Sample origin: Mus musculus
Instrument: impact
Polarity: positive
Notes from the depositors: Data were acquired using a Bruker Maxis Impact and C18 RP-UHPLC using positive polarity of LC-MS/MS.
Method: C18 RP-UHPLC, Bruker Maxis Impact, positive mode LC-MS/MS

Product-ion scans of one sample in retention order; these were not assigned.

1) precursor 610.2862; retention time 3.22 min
86.0952 (21), 87.0548 (7), 119.0467 (5), 129.1001 (6), 136.0738 (100), 137.0776 (9), 143.1165 (17), 165.0526 (22), 171.1108 (10), 182.0793 (28), 185.0901 (9), 216.0637 (19), 227.1122 (33), 228.1168 (5), 228.1326 (5), 237.0844 (17), 244.1385 (22), 250.1151 (7), 261.0858 (5), 262.0698 (26), 263.0745 (4), 279.0956 (21), 296.1213 (18), 297.1212 (5), 300.1541 (5), 365.1815 (5), 379.2064 (9), 390.1754 (8), 392.1874 (6), 405.1749 (6), 406.1851 (10), 407.2004 (15), 563.2905 (8), 573.2744 (6), 591.2834 (21), 592.2879 (8)

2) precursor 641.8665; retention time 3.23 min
70.0648 (3), 86.0957 (2), 129.1005 (5), 130.0484 (4), 147.0747 (24), 173.1266 (13), 201.1220 (7), 216.0955 (5), 216.1321 (4), 227.0994 (6), 244.1270 (100), 245.1299 (15), 303.1277 (2), 398.1999 (3), 440.2467 (2), 503.2421 (4), 631.3357 (3)

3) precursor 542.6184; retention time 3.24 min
70.0633 (15), 84.0427 (55), 86.0947 (100), 101.0692 (45), 110.0687 (38), 120.0779 (15), 129.0996 (55), 131.1153 (50), 132.0992 (81), 136.0730 (17), 171.0731 (16), 173.1261 (34), 185.0900 (14), 212.1000 (14), 217.1293 (49), 219.1303 (77), 225.1211 (18), 226.1159 (16), 235.1153 (20), 242.1468 (50), 244.0911 (15), 244.1249 (25), 245.1259 (42), 316.1601 (32), 354.1711 (17), 357.1721 (19), 364.1710 (17), 444.2193 (20), 466.2716 (18), 476.2675 (39), 476.7673 (20), 485.2663 (17), 490.2647 (20), 494.2630 (28), 525.7849 (23), 526.2836 (16)

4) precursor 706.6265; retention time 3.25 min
70.0636 (16), 86.0953 (16), 101.0683 (12), 115.0845 (12), 129.0999 (39), 130.0470 (57), 147.0727 (65), 169.1304 (21), 173.1257 (100), 183.1457 (21), 197.1261 (14), 198.1197 (17), 201.1203 (39), 211.1402 (11), 216.0925 (19), 216.1314 (21), 226.1138 (49), 233.1245 (19), 240.1282 (10), 303.1230 (13), 354.2088 (42), 356.1842 (12), 357.2077 (13), 413.7107 (12), 414.2102 (12), 425.2458 (39), 470.7697 (23), 496.3149 (12), 503.2440 (12), 524.3116 (28), 525.3152 (11), 530.2870 (10), 621.3595 (15), 631.3268 (14), 643.3605 (11), 644.2756 (18)

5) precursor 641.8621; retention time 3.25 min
70.0630 (6), 84.0420 (3), 84.0787 (4), 86.0943 (6), 101.0687 (4), 102.0523 (5), 110.0677 (4), 120.0784 (4), 129.0996 (23), 130.0464 (7), 136.0737 (7), 147.0726 (20), 148.0575 (5), 169.1320 (5), 173.1243 (17), 197.1233 (3), 198.1184 (3), 201.1201 (14), 211.1427 (3), 216.0940 (6), 216.1322 (9), 217.1299 (3), 226.1184 (4), 226.1515 (9), 227.0992 (9), 240.0952 (3), 243.1258 (3), 244.1248 (100), 245.1279 (16), 249.1043 (4), 288.1546 (4), 302.1650 (5), 303.1257 (4), 471.2788 (3), 503.2372 (3), 530.2773 (3)

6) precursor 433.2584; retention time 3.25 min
70.0617 (5), 74.0589 (6), 84.0419 (7), 84.0785 (8), 86.0947 (27), 110.0697 (10), 120.0784 (14), 129.0988 (23), 130.0639 (6), 132.0986 (15), 136.0730 (51), 146.0559 (19), 147.0417 (15), 157.0958 (5), 159.0864 (17), 167.0775 (5), 169.1300 (7), 173.1254 (100), 174.1279 (11), 187.1407 (10), 188.0681 (46), 189.0680 (5), 197.1253 (6), 201.1199 (19), 204.0970 (12), 205.0922 (6), 215.1346 (15), 224.1001 (11), 226.1158 (6), 233.1463 (32), 242.1102 (11), 243.1268 (5), 285.1494 (5), 292.1967 (5), 328.2190 (5), 415.2509 (5)

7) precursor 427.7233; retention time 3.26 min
70.0638 (3), 84.0425 (15), 86.0944 (8), 91.0520 (6), 101.0692 (5), 112.0844 (13), 115.0844 (5), 119.0470 (9), 120.0779 (41), 121.0808 (4), 129.0995 (6), 132.0992 (14), 136.0728 (100), 137.0764 (10), 140.0780 (5), 157.1063 (29), 174.1316 (6), 181.0935 (4), 197.1243 (11), 226.1155 (7), 231.1094 (5), 240.1412 (26), 241.1449 (3), 242.1460 (7), 243.1304 (7), 248.1352 (4), 257.1679 (29), 258.1699 (4), 268.1364 (12), 285.1618 (44), 286.1656 (8), 387.2086 (11), 388.2130 (4), 404.2345 (64), 405.2365 (16), 415.2024 (4)

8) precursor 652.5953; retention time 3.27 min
70.0634 (17), 84.0422 (12), 105.0629 (14), 115.0832 (10), 129.0989 (42), 130.0463 (90), 147.0726 (100), 169.1297 (38), 183.1448 (15), 197.1237 (22), 198.1198 (19), 216.0929 (38), 216.1295 (31), 226.1138 (48), 233.1221 (11), 303.1230 (14), 326.1653 (11), 337.1804 (10), 354.2056 (31), 356.1854 (9), 357.2077 (12), 370.7117 (17), 425.2433 (25), 431.2149 (12), 480.2096 (14), 497.2364 (14), 512.2725 (13), 524.3069 (20), 530.2821 (35), 531.2842 (11), 621.3575 (9), 627.3325 (14), 632.3610 (21), 632.8627 (16), 643.3636 (41), 644.3657 (16)

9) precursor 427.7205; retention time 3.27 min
70.0635 (10), 84.0422 (11), 84.0806 (4), 86.0943 (12), 91.0523 (4), 101.0689 (5), 110.0678 (14), 112.0830 (14), 115.0836 (10), 119.0455 (9), 120.0775 (46), 121.0801 (4), 129.0984 (14), 132.0989 (12), 136.0713 (100), 137.0766 (11), 140.0755 (7), 156.0731 (7), 157.1039 (37), 174.1309 (9), 197.1250 (12), 226.1154 (5), 231.1113 (5), 240.1407 (24), 242.1453 (8), 243.1288 (9), 257.1656 (30), 258.1705 (4), 268.1333 (14), 285.1607 (48), 286.1639 (8), 387.2043 (15), 404.2313 (62), 405.2329 (18), 406.2372 (4), 415.2034 (4)

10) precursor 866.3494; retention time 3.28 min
136.0720 (15), 157.0933 (2), 185.0877 (5), 205.0923 (7), 224.0978 (4), 242.1082 (11), 259.1343 (3), 276.1281 (2), 285.1494 (8), 313.1439 (30), 314.1466 (4), 333.1483 (2), 350.1272 (7), 420.1788 (3), 428.1690 (3), 447.1776 (3), 476.2034 (2), 499.2137 (6), 517.2295 (100), 518.2321 (30), 519.2344 (5), 573.2181 (2), 591.2280 (3), 634.2695 (4), 662.2638 (18), 663.2667 (7), 680.2894 (11), 681.2922 (5), 866.3494 (15)

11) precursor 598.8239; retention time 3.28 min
70.0631 (18), 84.0425 (14), 84.0784 (13), 101.0678 (8), 129.0986 (100), 130.0462 (80), 136.0731 (12), 147.0724 (69), 169.1288 (21), 183.1448 (18), 185.1602 (8), 197.1245 (11), 198.1188 (20), 211.1394 (13), 213.1540 (7), 216.1297 (48), 226.1134 (38), 233.1232 (15), 256.1603 (14), 297.1862 (25), 310.2060 (8), 315.1958 (39), 316.1999 (8), 337.1803 (8), 341.2475 (7), 354.2060 (25), 356.1840 (7), 369.2415 (17), 425.2443 (22), 428.2776 (26), 480.2100 (14), 497.2368 (17), 524.3062 (17), 524.8182 (8), 525.3200 (17), 574.3499 (8)

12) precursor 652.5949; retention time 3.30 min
70.0635 (16), 84.0416 (16), 105.0625 (13), 115.0836 (15), 129.0988 (53), 130.0464 (93), 147.0727 (100), 169.1291 (18), 183.1446 (17), 197.1235 (14), 198.1191 (19), 216.0927 (36), 216.1293 (31), 226.1132 (53), 233.1227 (12), 303.1237 (16), 337.1807 (11), 354.2062 (33), 357.2066 (12), 370.7111 (17), 425.2426 (21), 431.2165 (10), 480.2099 (15), 497.2368 (15), 512.2695 (14), 524.3079 (17), 530.2809 (34), 531.2845 (10), 600.2777 (10), 621.3585 (12), 627.3343 (16), 628.2760 (11), 632.3606 (17), 632.8652 (13), 643.3640 (35), 644.3629 (16)

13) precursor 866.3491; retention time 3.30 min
136.0722 (18), 157.0933 (2), 185.0878 (5), 187.0669 (2), 205.0929 (7), 224.0978 (5), 242.1083 (11), 259.1342 (3), 276.1283 (2), 285.1497 (9), 313.1441 (32), 314.1465 (5), 333.1485 (3), 350.1276 (8), 420.1791 (3), 428.1680 (3), 447.1783 (3), 476.2047 (2), 499.2138 (6), 517.2296 (100), 518.2323 (29), 519.2338 (5), 573.2169 (2), 591.2291 (3), 634.2693 (4), 644.2531 (2), 662.2642 (17), 663.2669 (6), 680.2891 (11), 681.2922 (5), 866.3494 (13)

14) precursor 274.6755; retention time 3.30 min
70.0636 (21), 86.0940 (100), 87.0967 (6), 95.0598 (10), 98.0590 (6), 99.0892 (7), 103.0510 (11), 112.0839 (44), 114.0506 (9), 115.0837 (16), 116.0679 (20), 120.0770 (41), 130.0939 (7), 141.0986 (7), 143.0779 (11), 156.1101 (15), 158.0880 (24), 166.0780 (6), 175.1151 (73), 176.1173 (14), 180.1451 (11), 185.0994 (32), 194.1137 (8), 200.1021 (9), 211.1366 (14), 217.1283 (9), 228.1662 (7), 229.1490 (7), 246.1099 (11), 253.1605 (65), 259.1500 (7), 262.1478 (17), 263.1334 (24), 270.1864 (7), 271.1710 (15), 273.1594 (17)

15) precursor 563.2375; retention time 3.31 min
120.0776 (100), 121.0806 (9), 136.0721 (83), 137.0753 (8), 165.0506 (4), 182.0769 (16), 207.1082 (74), 208.1111 (10), 235.1025 (31), 236.1054 (5), 283.1376 (12), 284.1413 (2), 311.1324 (3), 329.1425 (37), 330.1456 (8), 382.1679 (3)

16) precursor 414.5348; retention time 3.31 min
70.0637 (18), 84.0424 (29), 84.0785 (37), 86.0950 (31), 88.0367 (18), 101.0685 (14), 102.0525 (18), 110.0681 (100), 120.0778 (21), 129.0979 (83), 136.0361 (18), 136.0727 (65), 139.0490 (15), 154.0472 (13), 157.0559 (12), 165.0517 (18), 166.0564 (16), 176.1139 (13), 181.0559 (23), 182.0762 (17), 183.1456 (13), 197.1228 (16), 197.1609 (19), 199.0703 (14), 214.1883 (11), 215.1327 (12), 217.0761 (21), 225.1181 (11), 226.0784 (11), 226.1130 (14), 235.1120 (14), 244.1209 (11), 263.1337 (58), 264.1336 (10), 339.1909 (11), 354.1687 (14)

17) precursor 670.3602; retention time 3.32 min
70.0638 (31), 84.0429 (33), 101.0692 (33), 105.0639 (26), 115.0840 (19), 129.0999 (78), 169.1309 (20), 183.1465 (28), 198.1211 (34), 200.1001 (100), 201.0840 (99), 216.0948 (72), 216.1311 (55), 218.1103 (45), 226.1154 (90), 233.1252 (20), 303.1259 (28), 337.1834 (21), 354.2091 (68), 370.7138 (43), 425.2465 (50), 431.2182 (23), 480.2140 (25), 497.2401 (29), 512.2764 (27), 524.3124 (40), 530.2867 (75), 531.2885 (23), 600.2847 (19), 621.3657 (20), 627.3381 (28), 628.2789 (19), 632.3660 (46), 632.8674 (32), 643.3683 (84), 644.3718 (30)

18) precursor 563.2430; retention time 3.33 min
120.0785 (100), 121.0815 (9), 129.1001 (3), 136.0733 (80), 137.0762 (7), 165.0516 (3), 182.0787 (15), 207.1099 (68), 208.1130 (8), 235.1040 (26), 236.1071 (4), 283.1400 (11), 284.1432 (2), 311.1358 (3), 329.1456 (30), 330.1482 (6), 382.1708 (2)

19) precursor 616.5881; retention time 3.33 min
70.0643 (17), 84.0429 (16), 84.0792 (14), 101.0688 (15), 129.0995 (100), 136.0728 (13), 169.1306 (23), 183.1464 (20), 185.1619 (11), 197.1260 (15), 198.1207 (26), 200.0997 (47), 201.0839 (45), 211.1420 (12), 213.1561 (9), 216.1311 (60), 218.1104 (18), 226.1153 (46), 233.1248 (14), 243.1399 (9), 256.1616 (14), 297.1874 (28), 315.1984 (50), 354.2092 (33), 369.2466 (23), 400.2849 (10), 425.2460 (27), 428.2806 (37), 480.2126 (14), 497.2394 (20), 524.3118 (24), 524.8219 (11), 525.3241 (20), 574.3546 (17), 574.8563 (11), 600.2840 (12)

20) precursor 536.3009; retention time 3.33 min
70.0642 (10), 84.0430 (13), 84.0794 (13), 86.0948 (37), 102.0531 (15), 110.0691 (11), 120.0787 (51), 129.0996 (100), 130.0471 (10), 130.1019 (7), 131.1156 (58), 132.1000 (9), 136.0732 (71), 137.0763 (8), 148.0578 (18), 166.0833 (9), 169.1305 (12), 197.1257 (10), 208.0940 (16), 214.1518 (11), 216.1316 (22), 217.1309 (11), 225.1201 (18), 226.1527 (22), 231.1194 (7), 239.1465 (8), 240.1305 (11), 242.1461 (50), 243.1485 (9), 246.1212 (7), 247.1041 (14), 249.1050 (7), 264.1316 (9), 266.1571 (8), 295.1616 (22), 405.2076 (12)

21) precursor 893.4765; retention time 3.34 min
105.0636 (7), 129.0995 (26), 198.1208 (8), 200.1000 (11), 201.0849 (8), 216.0954 (27), 216.1308 (24), 218.1100 (10), 226.1150 (25), 233.1252 (7), 303.1259 (12), 337.1833 (8), 354.2097 (31), 425.2462 (13), 428.2446 (10), 431.2210 (11), 512.2736 (8), 524.3118 (19), 530.2846 (32), 531.2883 (12), 623.3618 (7), 632.3658 (42), 632.8665 (25), 633.3690 (12), 643.3670 (30), 644.3707 (12), 658.8182 (7), 667.9015 (8), 668.4035 (6), 681.8986 (42), 682.4014 (30), 682.9022 (13), 720.4304 (7), 839.4851 (28), 840.4894 (11), 893.4767 (100)

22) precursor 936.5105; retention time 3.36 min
129.1008 (6), 147.0751 (6), 173.1273 (12), 201.1221 (9), 216.0968 (3), 226.1174 (12), 337.1858 (3), 354.2119 (18), 355.2150 (3), 357.2108 (5), 425.2486 (9), 470.7747 (3), 503.2429 (4), 515.2798 (15), 516.2833 (3), 524.3168 (11), 525.3214 (3), 622.8063 (4), 623.3058 (3), 730.4062 (9), 731.4086 (4), 732.4290 (23), 732.9308 (16), 733.4316 (8), 767.9643 (4), 768.4664 (3), 781.9628 (26), 782.4641 (22), 782.9663 (11), 783.4663 (4), 843.4900 (11), 844.4935 (5), 884.4609 (5), 884.9611 (6), 885.4615 (3), 936.5106 (100)

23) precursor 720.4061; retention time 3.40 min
70.0658 (21), 84.0449 (22), 86.0970 (15), 101.0714 (28), 129.1030 (35), 169.1349 (17), 173.1300 (100), 183.1507 (16), 198.1255 (19), 200.1049 (77), 201.0892 (77), 201.1251 (37), 216.1001 (21), 216.1365 (16), 218.1157 (41), 226.1208 (59), 233.1303 (13), 337.1909 (14), 354.2177 (52), 356.1972 (13), 425.2557 (39), 470.7816 (19), 480.2263 (14), 497.2523 (13), 503.2522 (15), 524.3248 (33), 621.3785 (13), 631.3474 (16), 643.3830 (16), 706.3683 (19), 706.8699 (15)

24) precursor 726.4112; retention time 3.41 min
70.0658 (19), 86.0970 (23), 110.0720 (15), 115.0866 (14), 129.1030 (30), 130.0506 (38), 147.0772 (66), 156.0780 (41), 169.1350 (95), 173.1298 (16), 183.1514 (16), 185.1669 (100), 197.1299 (58), 198.1267 (30), 213.1620 (47), 226.1209 (89), 233.1303 (17), 243.1429 (15), 310.2156 (19), 354.2181 (49), 356.1980 (19), 357.2167 (26), 407.2444 (15), 425.2562 (63), 426.2582 (13), 492.7549 (14), 496.3305 (14), 515.3542 (14), 524.3254 (61), 525.3275 (17), 621.3781 (24), 655.3603 (13), 655.6922 (16), 656.0286 (14), 706.3718 (16), 720.4477 (19)

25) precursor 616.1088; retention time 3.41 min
84.0445 (38), 86.0970 (99), 87.0550 (31), 102.0557 (42), 110.0722 (72), 115.0877 (33), 129.1032 (73), 132.1029 (37), 136.0764 (38), 183.1144 (37), 198.1254 (37), 226.0853 (41), 226.1207 (100), 227.1193 (32), 228.1375 (36), 231.1265 (57), 244.0950 (57), 245.1883 (37), 246.1645 (28), 251.1579 (34), 254.1667 (30), 355.1651 (96), 431.9360 (39), 432.2666 (33), 488.8069 (43), 491.3245 (35), 506.9738 (40), 519.3214 (83), 549.6538 (100), 549.9871 (96), 550.3197 (44), 582.6760 (61), 583.0094 (50), 583.3458 (43), 590.3541 (34), 613.3453 (41)

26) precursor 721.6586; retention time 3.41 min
70.0659 (19), 84.0449 (23), 86.0971 (14), 101.0716 (31), 115.0874 (13), 129.1031 (36), 169.1348 (22), 173.1302 (100), 183.1510 (17), 198.1262 (20), 200.1049 (76), 201.0893 (76), 201.1252 (41), 216.1000 (19), 216.1367 (17), 218.1157 (42), 226.1210 (61), 233.1308 (13), 337.1912 (14), 354.2178 (54), 356.1972 (14), 425.2563 (39), 470.7816 (20), 480.2257 (15), 503.2517 (16), 524.3251 (36), 530.2997 (13), 621.3796 (15), 628.2944 (13), 631.3480 (15), 643.3838 (17), 706.3683 (23), 706.8694 (16)

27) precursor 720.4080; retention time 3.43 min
70.0661 (20), 84.0456 (22), 86.0974 (16), 101.0720 (26), 115.0878 (13), 129.1036 (44), 169.1358 (18), 173.1307 (100), 183.1518 (19), 197.1309 (12), 198.1273 (22), 200.1056 (76), 201.0899 (78), 201.1256 (42), 216.1011 (24), 216.1373 (20), 218.1166 (43), 226.1217 (61), 233.1315 (15), 337.1921 (16), 354.2188 (54), 356.1980 (15), 407.2477 (12), 425.2577 (41), 470.7844 (21), 480.2285 (14), 497.2553 (14), 503.2528 (16), 524.3267 (36), 621.3814 (13), 631.3505 (17), 643.3861 (15), 706.3698 (20), 706.8713 (15)

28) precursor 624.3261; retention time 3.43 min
84.0454 (4), 86.0976 (6), 101.0722 (4), 110.0723 (5), 129.1024 (4), 132.1031 (9), 173.1311 (4), 181.0632 (3), 199.0744 (3), 217.0846 (13), 217.1360 (5), 219.1369 (12), 245.0799 (16), 245.1323 (4), 316.1711 (4), 358.1687 (4), 475.9983 (2), 477.9973 (4), 490.2531 (3), 540.0142 (10), 558.0245 (3), 598.3170 (3), 612.3163 (3), 612.8185 (2), 622.0378 (100)

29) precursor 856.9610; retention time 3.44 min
86.0968 (51), 148.0613 (35), 171.1149 (54), 175.0918 (23), 181.0993 (47), 187.1465 (20), 198.0899 (23), 199.1104 (72), 203.0877 (76), 216.0999 (20), 249.1119 (36), 250.1211 (21), 261.1474 (42), 268.1329 (27), 294.1858 (25), 312.1959 (19), 316.1731 (24), 369.1824 (40), 387.1923 (26), 447.2152 (77), 459.2523 (100), 460.2541 (27), 640.3644 (31), 674.3784 (22), 701.7228 (29), 702.0576 (33), 702.3909 (28), 707.7272 (39), 708.0619 (49), 708.3967 (34), 739.7542 (18), 797.9461 (38), 798.4472 (44), 798.9479 (19), 833.4009 (18), 845.4384 (24)

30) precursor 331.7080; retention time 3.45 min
70.0662 (13), 86.0973 (55), 87.0562 (8), 98.0246 (8), 110.0246 (23), 112.0879 (28), 113.1084 (32), 115.0877 (14), 120.0819 (45), 124.0405 (8), 138.0925 (13), 141.1039 (67), 155.1196 (36), 156.1167 (10), 158.0943 (15), 166.0885 (31), 171.1152 (10), 175.1212 (65), 183.1152 (16), 183.1396 (18), 185.1060 (17), 200.1422 (21), 209.1678 (12), 211.1469 (8), 253.1698 (60), 254.1718 (9), 262.1585 (12), 263.1434 (19), 270.1964 (11), 271.1813 (14), 288.2074 (100), 289.2104 (13), 305.1654 (66), 306.1685 (11), 322.1924 (89), 323.1954 (14)

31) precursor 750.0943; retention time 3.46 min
70.0663 (13), 86.0974 (13), 101.0718 (14), 129.1033 (11), 169.1357 (89), 170.1386 (10), 183.1522 (13), 185.1673 (100), 186.1712 (10), 197.1309 (48), 198.1284 (18), 200.1057 (50), 201.0903 (48), 211.1473 (11), 213.1626 (52), 218.1166 (38), 226.1219 (62), 233.1322 (16), 310.2163 (21), 354.2190 (49), 355.2215 (10), 356.1987 (17), 407.2465 (13), 425.2571 (55), 426.2595 (13), 428.2578 (16), 496.3315 (15), 524.3268 (57), 525.3307 (17), 621.3798 (24), 649.6934 (11), 679.3781 (13), 706.3707 (19), 706.8714 (14), 720.4511 (20), 721.4547 (10)

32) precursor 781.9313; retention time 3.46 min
86.0971 (31), 101.0718 (19), 129.1036 (42), 136.0769 (97), 181.0993 (52), 212.0693 (18), 229.0966 (37), 239.1536 (32), 240.1382 (40), 243.1120 (37), 257.1644 (39), 268.1696 (46), 275.1076 (23), 276.1383 (51), 277.1231 (45), 292.1333 (100), 293.1364 (19), 294.1491 (44), 340.1307 (18), 357.1566 (32), 373.1567 (25), 381.2554 (46), 391.1680 (27), 408.1939 (23), 420.1945 (50), 464.7734 (22), 505.2119 (23), 522.2383 (27), 548.2911 (19), 635.3573 (24), 699.3887 (30), 699.8896 (30), 744.4181 (21), 773.4172 (29), 773.9203 (23), 781.9312 (53)

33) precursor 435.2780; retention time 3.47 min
70.0660 (15), 84.0820 (38), 86.0971 (34), 110.0721 (33), 112.0875 (22), 115.0883 (12), 119.0494 (10), 120.0821 (7), 129.1033 (100), 130.0661 (10), 136.0766 (76), 137.0813 (8), 155.0938 (8), 159.0931 (11), 173.1306 (20), 175.1213 (10), 181.0987 (11), 183.1497 (9), 185.1058 (8), 221.1078 (10), 226.1585 (14), 230.1535 (13), 233.1317 (15), 235.1451 (8), 239.1538 (16), 249.1000 (12), 253.1694 (22), 256.1482 (13), 261.1246 (9), 266.1279 (11), 275.1530 (11), 284.1427 (19), 288.2074 (57), 289.2103 (10), 305.1648 (16), 435.2776 (42)

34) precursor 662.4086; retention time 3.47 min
86.0970 (2), 112.0877 (1), 115.0874 (1), 155.1197 (1), 175.1221 (1), 183.1151 (2), 199.1824 (1), 200.1421 (15), 201.1455 (2), 211.1111 (1), 227.1785 (1), 228.1375 (13), 228.1717 (1), 229.1395 (2), 253.1701 (4), 263.1432 (1), 271.1814 (1), 305.1656 (5), 306.1686 (1), 322.1926 (2), 341.2227 (3), 376.2376 (1), 418.2516 (3), 428.2355 (1), 435.2777 (1), 469.3314 (1), 480.2986 (1), 497.3258 (3), 498.3184 (2), 515.3377 (20), 516.3398 (6), 517.3416 (1), 541.3235 (1), 645.3817 (4), 646.3813 (1), 662.4081 (100)

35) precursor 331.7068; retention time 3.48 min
70.0658 (15), 86.0969 (65), 87.0563 (8), 98.0243 (10), 110.0240 (27), 112.0876 (32), 113.1078 (34), 115.0870 (16), 120.0813 (51), 138.0922 (13), 141.1033 (68), 155.1191 (30), 156.1154 (9), 158.0940 (16), 166.0877 (33), 171.1147 (9), 175.1209 (65), 183.1147 (16), 183.1392 (21), 185.1050 (17), 200.1418 (18), 209.1671 (13), 211.1452 (9), 253.1688 (58), 254.1723 (9), 262.1586 (13), 263.1419 (19), 270.1949 (11), 271.1802 (14), 288.1378 (7), 288.2064 (100), 289.2097 (14), 305.1646 (65), 306.1677 (13), 322.1912 (83), 323.1943 (12)

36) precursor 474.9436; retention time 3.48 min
70.0655 (12), 84.0448 (16), 84.0816 (17), 86.0970 (19), 103.0558 (6), 120.0816 (100), 121.0849 (9), 129.1032 (79), 130.0506 (67), 130.1070 (6), 136.0761 (41), 137.0801 (5), 147.0772 (44), 152.1439 (6), 159.0927 (4), 181.1357 (7), 183.1504 (23), 197.1675 (7), 200.1394 (5), 201.1253 (7), 207.1153 (14), 209.0955 (5), 211.1471 (6), 226.1207 (15), 226.1582 (5), 229.1190 (10), 235.1096 (9), 244.1325 (20), 247.1471 (5), 254.1515 (7), 313.1559 (6), 331.1641 (7), 332.1264 (5), 350.1386 (5), 357.2165 (5), 444.2534 (10)

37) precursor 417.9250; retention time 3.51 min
70.0657 (15), 84.0813 (12), 86.0970 (10), 112.0871 (10), 115.0872 (7), 119.0497 (7), 129.1029 (81), 130.1041 (5), 136.0762 (100), 137.0791 (9), 181.1348 (7), 183.1516 (7), 185.1052 (6), 185.1671 (6), 210.1622 (9), 212.1405 (10), 230.1521 (37), 233.1311 (18), 235.1470 (16), 239.1523 (31), 254.1519 (15), 256.1696 (20), 261.1260 (10), 270.1837 (8), 275.1523 (16), 281.1902 (5), 295.1687 (8), 311.2109 (14), 321.1590 (11), 325.2267 (6), 329.2213 (33), 330.2233 (6), 338.1856 (7), 341.2592 (6), 353.2214 (6), 369.2532 (9)

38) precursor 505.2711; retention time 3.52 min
70.0656 (13), 84.0450 (5), 86.0970 (11), 102.0552 (2), 120.0813 (21), 121.0849 (4), 129.1026 (4), 132.1022 (4), 136.0759 (20), 137.0798 (8), 166.0875 (19), 197.1307 (8), 198.1348 (3), 199.1094 (100), 200.1125 (13), 215.1413 (25), 216.1423 (3), 225.1254 (3), 227.1049 (93), 228.1085 (12), 242.1523 (4), 243.1365 (9), 279.1733 (14), 280.1749 (3), 287.1532 (9), 288.1558 (7), 304.1800 (7), 305.1826 (4), 340.1916 (13), 341.1931 (4), 358.1988 (4), 404.2435 (4), 405.2480 (3), 432.2376 (5), 433.2414 (5), 505.2701 (8)

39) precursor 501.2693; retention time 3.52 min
84.0448 (9), 86.0971 (10), 101.0715 (10), 119.0496 (6), 120.0813 (55), 121.0845 (6), 129.1026 (8), 132.1027 (15), 136.0765 (100), 137.0797 (11), 181.0987 (4), 185.1062 (4), 197.1299 (13), 199.1093 (19), 215.1408 (5), 227.1052 (17), 231.1151 (4), 242.1519 (15), 243.1376 (13), 245.1305 (6), 268.1452 (5), 276.1604 (15), 287.1530 (60), 288.1556 (11), 304.1795 (32), 305.1832 (7), 313.1647 (5), 321.2054 (6), 357.6938 (10), 358.1947 (5), 387.2180 (10), 404.2452 (18), 405.2456 (5), 415.2128 (12), 432.2399 (31), 433.2430 (8)

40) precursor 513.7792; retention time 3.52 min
70.0657 (9), 72.0813 (3), 110.0716 (10), 119.0492 (3), 120.0815 (10), 127.0871 (5), 136.0762 (100), 137.0797 (9), 155.0824 (31), 156.0780 (60), 157.0803 (4), 183.1505 (18), 217.1353 (45), 218.1382 (7), 235.1462 (26), 236.1490 (4), 240.1732 (6), 245.1306 (14), 246.1332 (2), 252.1370 (15), 261.1513 (2), 263.1410 (5), 269.1635 (7), 337.2270 (30), 338.2295 (7), 365.2230 (19), 366.2196 (18), 367.2214 (4), 382.7121 (4), 383.2231 (3), 399.2079 (3), 423.2394 (22), 424.2420 (5), 474.2863 (2), 484.2940 (2), 502.2820 (3)
